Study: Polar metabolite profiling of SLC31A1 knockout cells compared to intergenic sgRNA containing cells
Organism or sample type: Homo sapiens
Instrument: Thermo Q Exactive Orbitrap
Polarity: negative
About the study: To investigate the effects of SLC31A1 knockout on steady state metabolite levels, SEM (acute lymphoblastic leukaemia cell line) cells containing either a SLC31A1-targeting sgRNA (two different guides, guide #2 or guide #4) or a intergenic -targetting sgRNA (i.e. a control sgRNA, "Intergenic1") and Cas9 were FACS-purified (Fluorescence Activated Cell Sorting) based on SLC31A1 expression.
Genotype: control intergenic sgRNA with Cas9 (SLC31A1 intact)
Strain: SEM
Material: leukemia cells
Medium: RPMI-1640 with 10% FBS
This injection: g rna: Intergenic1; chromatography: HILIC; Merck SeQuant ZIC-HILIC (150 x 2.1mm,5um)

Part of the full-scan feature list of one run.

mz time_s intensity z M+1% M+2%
396.972 653 3.2e6 1 12 6
355.016 653 2.1e6 1 12 5
219.032 653 1.8e6 1 9 -
291.016 653 1.7e6 1 10 -
247.027 653 1.6e6 1 12 -
133.014 655 4.9e7 1 4 1
319.012 655 9.7e6 1 10 3
115.004 655 4.2e6 1 5 -
318.015 655 2.7e6 - - -
365.053 655 2.3e6 1 15 -
179.056 656 1.7e7 1 7 1
105.019 660 4.8e7 - - -
505.988 660 1.4e7 1 12 3
527.956 662 2.9e6 1 26 15
75.009 662 1.6e6 - - -
106.996 664 3.3e6 - - -
229.035 664 1.5e6 1 10 -
247.046 665 1.7e6 1 11 -
75.009 667 2.9e6 - - -
217.035 667 1.9e6 1 7 -
123.999 669 5.5e6 - - -
392.016 670 5.1e6 - - -
191.020 670 1.7e6 - - -
393.012 671 2.0e7 1 14 4
565.049 672 2.9e6 1 19 6
75.009 672 2.8e6 - - -
422.026 673 1.6e7 - - -
135.030 674 9.0e7 1 5 1
423.022 674 6.5e7 1 14 4
207.015 674 2.1e7 1 7 2
133.014 674 2.0e6 - - -
105.019 675 1.7e7 - - -
123.999 677 5.6e6 - - -
105.019 680 2.2e7 - - -
136.033 681 3.5e6 - - -
132.030 686 1.6e6 - - -
75.009 689 1.8e6 1 3 -
261.948 695 1.0e7 1 6 9
118.998 699 1.4e7 1 3 1
335.006 699 1.5e6 1 13 -
149.009 701 5.5e6 1 5 1
335.043 701 1.8e6 1 12 4
245.030 703 2.1e7 1 11 2
201.004 703 5.0e6 1 7 2
106.996 712 3.9e6 - - -
313.004 713 5.5e6 1 7 3
390.981 713 2.4e6 1 13 7
88.988 714 8.1e6 - - -
165.040 714 5.6e6 1 6 1
209.030 714 3.1e6 1 7 3
282.993 715 2.2e6 1 5 3
219.015 718 2.4e6 1 10 -
158.009 720 2.0e6 1 6 -
376.894 721 3.5e6 1 17 9
298.917 722 1.7e7 - - -
220.939 722 1.6e7 1 4 3
148.955 722 6.4e6 1 3 4
88.988 723 6.6e7 1 2 1
210.972 725 4.2e6 1 2 4
482.961 725 3.6e6 1 11 3
270.939 726 2.8e6 - - -
287.953 726 2.7e6 - - -
288.949 727 1.1e7 - - -
366.927 727 2.2e6 1 21 9
96.960 732 1.7e6 - - -
217.035 734 2.4e6 1 10 -
140.983 735 4.2e6 1 6 -
231.015 735 2.3e6 1 10 -
111.009 735 1.9e6 - - -
106.996 736 4.5e6 - - -
372.971 739 3.6e6 1 13 -
173.009 739 2.1e6 1 7 -
111.009 740 3.4e6 1 6 -
191.020 742 4.4e7 1 7 2
111.009 742 3.7e6 1 5 -
294.993 742 1.7e6 1 6 5
207.015 746 2.0e6 1 8 -
349.041 763 1.6e6 1 15 -
106.996 770 9.3e6 - - -
197.979 771 1.6e6 - - -
153.997 774 1.3e8 1 6 5
123.999 774 1.8e7 1 6 5
106.996 774 1.0e7 1 7 6
151.994 774 1.5e6 1 7 70
197.987 775 2.9e8 1 7 5
116.983 777 2.5e6 - - -
189.004 786 1.7e6 1 7 -
116.983 791 8.7e6 - - -
94.981 800 8.8e6 - - -
94.981 805 8.6e6 - - -
229.959 811 1.8e6 1 8 -
320.063 830 2.4e7 1 13 2
302.052 830 1.5e7 1 12 2
240.051 830 3.5e6 1 11 -
94.981 833 9.3e6 - - -
140.983 837 8.0e6 1 6 1
172.958 861 7.7e6 - - -
154.947 861 3.6e6 - - -
173.104 861 2.3e6 1 7 -
232.925 861 2.2e6 - - -
